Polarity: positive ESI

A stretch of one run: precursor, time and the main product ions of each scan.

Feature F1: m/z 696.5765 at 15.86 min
309.280,100
309.313,8
310.284,20
311.283,4
679.495,7

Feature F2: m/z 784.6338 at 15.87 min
104.104,6
133.088,8
184.075,100
185.078,6
309.279,80
309.299,10
309.314,12
310.285,22
767.559,7
781.159,6
782.190,7
782.573,22
782.582,26
784.626,8

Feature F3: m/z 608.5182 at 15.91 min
239.096,4
285.010,4
299.065,5
309.279,100
310.283,24
311.286,4
355.072,9
591.448,16

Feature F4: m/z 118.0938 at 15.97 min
81.117,20
83.939,67
85.118,20
86.096,100
103.056,80

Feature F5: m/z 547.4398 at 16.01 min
113.135,7
193.013,100
193.028,21
194.019,7
211.025,23
298.355,14
305.140,97
305.167,14
306.144,18
306.165,6
323.149,49
323.167,18
323.174,15
346.164,10

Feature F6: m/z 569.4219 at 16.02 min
87.044,34
115.077,31
137.094,33
193.036,30
213.171,33
220.851,31
250.180,33
319.065,30
343.131,43
358.144,64
371.221,100
525.948,31
553.417,33
566.627,39

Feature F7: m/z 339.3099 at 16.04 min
97.099,71
99.025,76
153.073,74
179.184,82
186.062,76
195.062,66
209.058,74
228.258,84
279.275,66
321.322,71
323.120,71
337.145,68
337.241,68
337.268,100

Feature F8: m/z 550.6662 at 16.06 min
166.025,18
175.117,13
193.015,100
194.015,24
194.025,26
296.325,21
298.351,64
299.359,20
305.135,30
306.136,24
307.146,17
323.156,18
324.159,15
381.056,15

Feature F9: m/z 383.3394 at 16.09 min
121.112,44
127.037,39
163.076,41
165.072,39
313.099,59
321.319,89
338.330,100
338.348,53
339.821,43
340.292,39
343.135,76
354.190,36
381.191,70
381.295,47

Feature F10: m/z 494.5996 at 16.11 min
149.030,26
187.104,16
197.025,26
270.316,100
283.182,41
319.798,17
321.812,22
337.281,20
341.078,42
399.790,38
413.306,18
475.326,17
477.821,25
494.603,70

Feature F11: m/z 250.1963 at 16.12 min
103.056,24
135.005,21
140.037,24
158.972,21
163.111,28
167.082,30
174.098,27
179.145,21
196.966,100
219.902,25
233.202,19
241.987,91
248.073,23
248.249,26

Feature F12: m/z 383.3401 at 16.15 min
103.075,60
161.094,69
171.179,62
184.169,73
225.220,65
285.164,90
322.132,60
323.309,62
324.188,75
329.174,69
338.362,100
339.346,88
343.125,92
381.280,62

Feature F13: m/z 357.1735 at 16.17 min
103.073,41
111.081,40
120.080,41
168.055,41
173.073,45
175.140,40
198.865,45
216.857,47
223.093,41
265.247,41
323.318,51
327.049,100
341.065,82
355.155,81

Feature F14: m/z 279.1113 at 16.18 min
121.027,8
121.033,7
141.015,9
149.023,100
149.039,16
171.039,9
173.051,37
183.026,10
183.038,20
201.045,42
202.051,7
219.057,68
220.062,17
222.111,7

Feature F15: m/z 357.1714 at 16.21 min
80.947,40
103.081,30
104.078,29
118.062,35
139.069,29
190.905,26
277.146,33
299.260,31
327.047,43
328.197,31
341.064,49
355.158,45
355.282,61
357.177,100

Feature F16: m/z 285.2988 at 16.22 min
91.050,46
113.058,82
117.069,45
118.968,42
133.091,43
136.083,42
137.139,42
144.086,45
186.133,42
195.135,49
197.247,46
200.968,42
259.063,55
285.299,100

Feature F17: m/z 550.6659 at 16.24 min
87.043,26
140.068,20
224.172,19
277.272,14
296.336,14
297.331,19
298.348,100
299.353,15
319.210,17
383.075,19
385.080,16
385.170,19
548.513,15
550.674,48

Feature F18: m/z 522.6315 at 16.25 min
177.057,21
270.317,100
270.338,30
298.352,85
300.355,21
357.143,38
375.158,28
439.844,34
457.076,42
459.077,21
493.825,26
493.840,21
495.835,38
495.881,29

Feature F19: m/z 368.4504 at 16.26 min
112.093,56
114.892,98
132.987,53
139.077,53
165.096,53
193.047,60
194.972,56
223.139,71
227.131,69
249.256,58
258.096,64
320.272,65
323.117,64
324.324,100

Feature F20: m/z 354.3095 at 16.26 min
87.043,58
95.095,55
111.092,64
133.086,100
147.102,49
157.076,58
177.129,45
185.199,62
201.040,45
221.188,49
276.977,49
309.044,55
322.275,55
335.122,45

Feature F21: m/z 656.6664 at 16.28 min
252.271,15
254.288,13
264.270,61
265.255,30
265.274,20
270.272,15
270.282,15
282.281,89
283.282,22
300.290,50
301.291,15
620.603,14
638.614,100
639.612,43

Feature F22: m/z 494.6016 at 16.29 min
222.141,11
242.286,12
270.315,100
283.177,38
298.341,14
298.352,20
309.042,10
327.111,10
357.149,15
373.817,11
399.796,18
419.244,16
435.096,13
477.814,10

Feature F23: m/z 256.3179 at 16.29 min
89.077,31
118.937,36
144.171,100
144.178,86
149.114,30
161.102,29
163.144,35
169.099,26
199.128,29
222.116,31
238.075,36
239.194,29
241.120,26
253.145,30

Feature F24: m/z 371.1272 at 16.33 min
89.065,16
107.063,14
151.042,14
216.071,14
219.076,15
225.912,17
227.117,25
255.060,16
287.008,29
323.888,15
355.070,36
368.423,100
369.307,55
369.435,60

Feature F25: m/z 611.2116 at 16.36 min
167.060,22
239.099,39
285.013,26
286.010,18
299.064,52
303.028,20
303.097,16
309.281,16
355.070,100
356.067,34
356.090,18
357.075,17
415.027,16
575.570,16

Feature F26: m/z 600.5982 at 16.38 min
254.286,22
264.270,24
270.277,27
282.286,56
300.294,36
318.304,24
357.146,39
564.529,23
564.548,35
582.539,83
582.560,100
583.545,22
600.593,43
600.599,34

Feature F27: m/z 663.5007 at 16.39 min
87.042,28
233.177,48
247.196,26
255.036,33
342.745,25
355.158,29
367.270,40
373.123,51
495.267,54
495.282,28
496.283,44
607.390,100
607.419,32
645.494,36

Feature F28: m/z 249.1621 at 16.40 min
116.049,20
118.075,13
122.155,10
131.057,17
150.970,16
161.045,16
190.909,14
196.968,83
196.982,11
213.949,17
225.997,14
241.987,100
242.017,9
245.262,10

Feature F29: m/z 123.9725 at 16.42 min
71.982,8
80.051,28
95.060,62
121.092,33
121.973,24
121.996,9
122.097,100

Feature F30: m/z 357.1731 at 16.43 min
96.997,10
132.060,10
142.934,10
151.143,11
198.108,11
223.045,9
231.979,11
266.188,13
268.970,9
301.077,10
304.160,12
327.045,12
355.160,100
355.207,15

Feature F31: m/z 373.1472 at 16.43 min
107.086,48
129.057,24
133.107,21
160.123,38
171.079,23
213.178,25
241.040,22
253.212,100
277.214,30
294.239,25
315.189,26
351.688,26
357.155,22
371.172,72

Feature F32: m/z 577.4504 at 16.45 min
87.047,100
97.066,41
99.079,48
117.092,47
175.136,41
215.169,35
291.221,38
313.726,41
337.221,47
357.150,61
435.297,37
493.340,37
526.367,44
528.383,35

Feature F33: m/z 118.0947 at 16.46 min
86.097,100
91.055,67
100.120,51

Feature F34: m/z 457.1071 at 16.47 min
101.073,52
123.962,26
143.034,31
224.098,27
234.996,31
345.225,78
346.217,34
357.149,100
361.027,36
363.219,44
391.087,27
398.228,30
441.140,53
454.464,29

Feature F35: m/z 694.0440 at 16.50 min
87.042,85
99.081,46
117.094,32
159.138,25
203.130,30
227.168,20
233.181,100
291.721,22
342.744,38
395.264,24
400.796,29
453.297,49
493.346,22
569.393,22

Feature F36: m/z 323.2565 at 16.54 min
81.029,94
98.983,77
117.079,77
135.119,80
149.020,100
153.092,71
175.049,69
212.033,69
227.191,63
252.174,71
253.069,60
263.177,74
265.105,71
279.086,77

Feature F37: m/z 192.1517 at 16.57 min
79.054,7
89.039,7
103.055,15
105.067,61
106.076,14
107.051,30
122.096,9
133.063,100
135.045,48
145.078,8
150.095,9
175.055,9
175.122,9
190.154,16

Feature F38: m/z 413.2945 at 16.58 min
171.003,8
173.107,8
189.015,7
301.144,100
301.175,16
302.144,20
302.164,6
319.149,6
343.162,6
357.150,38
373.104,6
393.315,9
411.279,7
411.335,9

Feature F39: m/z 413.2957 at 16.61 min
189.021,14
231.133,5
301.142,100
301.175,4
301.192,5
302.145,11
302.157,8
303.150,5
342.172,8
357.149,23
384.079,4
396.135,7
411.352,6
413.297,24

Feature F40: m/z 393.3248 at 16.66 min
117.091,4
149.024,100
150.027,12
167.035,15
183.210,9

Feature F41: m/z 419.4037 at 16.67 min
117.093,31
149.020,53
153.076,38
171.135,42
237.040,42
295.094,37
353.313,35
357.170,46
358.152,39
385.087,47
399.100,62
403.094,35
417.104,95
417.117,100

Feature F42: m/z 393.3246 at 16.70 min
113.132,9
117.091,6
121.028,5
149.024,100
150.028,11
167.034,13
183.212,10
195.122,7
241.254,8
299.289,4
299.294,6

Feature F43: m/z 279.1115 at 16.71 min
106.068,5
115.054,5
121.030,12
133.019,5
141.071,6
141.077,6
149.025,100
149.045,13
150.025,8
173.054,7
183.033,7
201.047,14
219.059,75
219.078,11

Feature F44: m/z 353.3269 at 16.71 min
98.916,35
103.078,35
103.085,40
123.945,37
131.082,34
152.108,37
175.059,34
251.137,37
261.214,43
292.124,46
301.991,42
317.149,35
351.175,55
353.328,100

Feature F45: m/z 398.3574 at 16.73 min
108.052,8
123.945,9
131.082,9
201.170,8
219.992,8
229.124,10
333.269,9
357.142,100
357.157,91
358.148,11
358.179,8
375.164,15
396.141,10
396.309,24

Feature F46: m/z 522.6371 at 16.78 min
251.186,19
270.313,47
270.870,14
298.350,31
327.201,19
349.815,13
357.148,100
375.155,23
399.790,20
439.842,15
457.075,15
493.846,19
496.827,29
520.431,14

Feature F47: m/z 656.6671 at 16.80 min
86.063,13
252.266,20
264.268,60
264.298,11
265.256,22
282.279,100
283.282,15
300.293,32
300.318,9
357.150,14
638.611,41
639.615,24
640.608,13
656.664,20

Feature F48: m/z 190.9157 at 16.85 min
79.055,7
90.048,12
103.054,18
105.070,72
105.091,7
106.073,4
106.906,7
107.049,6
108.907,7
133.065,100
135.044,7

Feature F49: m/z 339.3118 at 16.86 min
97.106,100
110.071,57
119.949,36
142.956,38
149.134,38
191.180,44
195.036,43
199.040,41
224.903,48
227.136,41
239.163,52
252.879,43
295.222,49
323.048,41

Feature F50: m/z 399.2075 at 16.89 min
106.957,5
142.941,5
165.992,5
299.256,7
357.149,56
358.138,8
358.157,24
359.136,6
375.159,5
397.198,6
397.331,100
397.360,16
397.397,5
397.455,5

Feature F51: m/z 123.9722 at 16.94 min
79.054,43
81.036,12
95.060,12
105.055,11
105.069,13
106.063,27
106.895,4
121.966,30
121.970,32
122.072,13
122.097,100
123.972,11

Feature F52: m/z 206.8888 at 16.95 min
91.053,12
105.030,11
105.070,11
106.064,12
107.048,32
140.071,57
146.073,11
148.113,16
149.060,100
149.087,15
150.028,13
150.112,12
172.116,12
190.068,16

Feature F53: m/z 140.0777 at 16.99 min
97.012,22
102.955,15
113.042,12
115.964,44
116.971,100
117.947,21
117.958,29
118.968,20
132.967,14
133.975,35
134.986,16
135.958,33
135.973,14
136.959,14

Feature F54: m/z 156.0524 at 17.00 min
84.936,54
85.947,66
101.960,39
102.945,50
115.964,100
116.972,72
117.947,41
119.951,65
130.945,33
131.954,56
133.978,60
134.955,32
147.955,32
148.962,75

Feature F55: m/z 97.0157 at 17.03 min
72.936,77
79.921,43
86.009,45
86.947,55
87.004,100
90.950,43
92.950,40
94.015,43

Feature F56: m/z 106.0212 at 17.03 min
72.936,77
85.010,69
88.045,44
88.935,31
91.044,100
91.057,79
96.010,79
99.953,62

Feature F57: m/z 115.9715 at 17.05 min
74.943,47
76.933,48
88.970,47
90.953,60
90.997,60
94.948,57
96.012,55
98.011,67
100.939,50
104.012,55
105.025,47
108.955,100
109.012,59
113.963,48

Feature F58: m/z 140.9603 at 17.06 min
83.929,57
84.958,23
101.940,28
113.963,32
115.964,28
116.946,30
118.945,91
119.937,31
119.953,100
120.951,31
122.069,18
133.971,34
135.958,24
136.953,52

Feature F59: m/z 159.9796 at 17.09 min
102.949,100
116.970,41
117.977,35
118.967,49
120.956,24
131.965,21
131.974,22
132.996,34
140.951,43
148.966,25
148.993,37
149.984,53
150.956,85
154.961,35

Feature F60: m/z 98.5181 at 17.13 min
72.937,41
85.005,27
85.101,24
87.004,100
87.113,22
88.005,29
90.948,44
90.961,34
96.007,24
97.008,96

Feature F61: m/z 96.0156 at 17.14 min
71.194,15
71.848,15
86.860,15
89.939,48
90.947,65
96.019,100

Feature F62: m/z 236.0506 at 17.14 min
125.005,18
125.008,17
132.995,14
133.924,9
135.944,14
136.954,15
153.958,16
155.978,20
176.985,100
193.028,10
194.990,32
195.000,27
216.995,12
226.897,11

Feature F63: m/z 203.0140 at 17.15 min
90.947,43
102.947,40
113.963,34
113.971,32
118.941,86
118.982,26
131.977,62
132.967,57
132.996,44
136.957,34
149.001,33
159.970,100
160.971,35
177.980,30

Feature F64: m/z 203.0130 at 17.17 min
85.964,27
113.965,100
114.953,26
131.975,79
132.995,53
134.976,27
136.956,45
149.985,42
150.992,26
159.968,84
160.980,31
177.957,30
177.983,76
194.996,31

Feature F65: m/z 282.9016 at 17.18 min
136.949,19
208.884,29
224.878,50
226.888,29
231.897,25
232.906,21
234.885,25
236.879,40
249.907,38
253.881,25
254.888,34
259.894,100
260.893,23
279.903,21

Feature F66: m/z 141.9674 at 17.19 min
72.947,52
84.959,60
90.948,90
97.010,92
98.008,58
99.950,38
100.930,42
104.856,52
105.934,74
113.971,42
118.944,100
132.950,52
136.950,96
137.080,42

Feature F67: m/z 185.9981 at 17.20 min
108.956,25
113.966,58
113.971,46
115.965,20
116.973,74
131.976,30
132.967,26
132.979,19
136.955,29
143.970,20
148.964,100
148.979,25
150.957,39
159.971,21

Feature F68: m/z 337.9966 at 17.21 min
180.891,60
197.899,71
198.900,57
215.900,93
216.866,61
225.885,52
226.892,100
254.885,75
266.918,61
272.857,100
274.854,59
276.874,56
294.908,65
295.925,80

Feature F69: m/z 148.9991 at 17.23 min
72.943,18
78.932,16
84.079,22
90.907,62
105.964,21
112.049,16
118.970,38
121.028,16
123.965,100
124.131,20
124.965,16
126.923,18
131.969,42
147.083,19

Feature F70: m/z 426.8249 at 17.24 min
226.899,64
254.885,54
287.833,33
301.809,40
303.813,38
305.827,30
314.817,55
315.826,36
326.817,36
336.808,47
337.803,30
354.814,100
383.804,48
384.824,33

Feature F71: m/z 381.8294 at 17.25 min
197.893,57
197.916,25
215.905,43
225.886,29
226.891,100
248.904,33
254.894,43
286.875,32
293.899,28
296.933,27
297.933,26
336.794,31
336.800,45
354.815,42

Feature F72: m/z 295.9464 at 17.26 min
135.964,29
197.895,52
198.951,33
206.924,32
212.878,36
214.904,33
215.904,56
226.896,88
247.967,31
251.919,47
252.923,100
254.895,69
254.927,38
269.926,77

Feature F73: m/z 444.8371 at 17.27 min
215.902,45
226.893,58
226.918,25
227.893,26
253.852,25
301.810,39
326.815,38
326.827,27
338.831,28
381.805,100
399.800,29
399.815,25
401.821,51
427.794,25

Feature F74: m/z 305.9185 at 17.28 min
180.888,22
197.891,32
198.899,29
215.896,61
215.905,44
220.891,23
226.894,87
236.882,21
236.893,20
252.899,18
253.884,100
254.890,42
282.877,47
283.884,17

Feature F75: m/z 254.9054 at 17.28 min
131.975,39
163.975,47
172.992,36
176.982,30
187.056,33
193.001,100
193.017,30
198.893,23
201.959,24
215.900,28
223.927,27
225.929,24
226.891,28
231.909,40

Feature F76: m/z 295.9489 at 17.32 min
185.948,30
191.013,26
195.998,26
214.943,29
215.905,51
224.931,40
226.883,36
226.897,43
244.859,31
252.923,100
253.879,36
254.890,55
261.860,38
273.881,35

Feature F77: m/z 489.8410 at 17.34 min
173.981,35
224.927,45
226.893,82
313.822,45
314.815,49
314.828,38
326.815,56
354.809,100
383.748,33
395.843,31
406.247,38
435.954,32
444.818,40
446.818,45

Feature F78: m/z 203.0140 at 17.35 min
113.953,34
113.964,72
115.965,33
118.946,46
131.975,100
136.953,63
148.982,56
148.988,41
149.003,35
159.970,75
162.968,47
172.014,46
176.985,92
177.983,49

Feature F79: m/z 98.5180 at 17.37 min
72.938,52
86.994,17
87.003,100
87.011,51
89.952,13
90.950,37
96.004,8

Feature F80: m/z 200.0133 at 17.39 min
72.937,19
90.947,19
113.965,53
131.974,100
132.996,33
148.979,42
148.986,38
148.991,38
148.995,31
159.971,94
162.970,24
176.987,36
177.977,29
177.982,30

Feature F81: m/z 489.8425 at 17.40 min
177.123,47
178.125,100
313.842,49
315.808,68
317.834,92
328.820,51
336.810,77
364.281,47
386.767,53
407.949,50
408.388,47
413.939,61
449.955,47
451.805,57

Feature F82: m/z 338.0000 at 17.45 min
197.894,37
208.911,32
215.910,32
221.918,38
226.898,100
251.878,26
251.910,32
253.882,42
254.890,72
272.858,59
273.843,28
280.910,39
294.906,41
295.923,61

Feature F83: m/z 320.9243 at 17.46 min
180.887,17
197.892,18
198.904,10
208.881,13
214.893,13
215.903,49
226.895,100
227.895,14
251.892,11
253.886,18
254.889,70
256.894,11
280.906,9
296.942,9

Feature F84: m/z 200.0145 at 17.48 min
90.947,22
113.965,48
118.978,17
130.979,17
131.976,100
132.995,16
134.975,16
136.951,47
148.975,17
148.991,45
155.975,17
159.968,60
162.968,29
177.979,22

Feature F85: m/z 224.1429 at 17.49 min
79.054,12
91.053,36
92.060,8
93.070,42
103.054,11
119.049,8
121.064,26
145.979,6
149.024,10
163.029,6
165.055,100
165.077,7
192.051,7
194.017,9

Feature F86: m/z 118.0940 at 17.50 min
70.060,11
90.949,42
99.942,39
100.019,19
105.039,61
107.951,37
108.960,46
109.990,28
111.978,91
113.965,100
115.066,14

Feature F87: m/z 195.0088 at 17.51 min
90.946,10
107.048,30
108.051,10
114.947,14
116.967,10
117.036,11
125.011,10
135.043,100
135.060,25
141.966,10
165.937,12
169.031,10
172.955,12
183.004,11

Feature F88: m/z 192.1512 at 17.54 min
90.950,31
91.905,17
103.062,14
105.075,18
119.962,14
120.957,16
121.966,15
133.070,33
135.043,100
137.107,18
150.968,15
164.988,18
179.000,18
184.949,14

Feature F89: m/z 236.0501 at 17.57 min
117.955,9
124.997,11
125.965,9
130.990,8
134.973,9
148.988,18
153.955,16
174.988,8
175.021,11
176.985,100
177.987,17
193.031,14
219.026,10
219.030,13

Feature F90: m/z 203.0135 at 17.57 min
90.948,59
102.946,41
113.963,65
118.941,91
130.970,44
131.976,100
132.992,80
136.952,83
148.990,61
151.003,59
176.982,92
177.975,41
179.002,50
182.987,40

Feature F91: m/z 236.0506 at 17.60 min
120.960,7
125.001,8
132.095,6
134.959,5
152.982,10
153.955,10
157.808,6
158.972,9
174.001,7
176.984,100
193.996,8
194.993,17
195.009,7
200.002,8
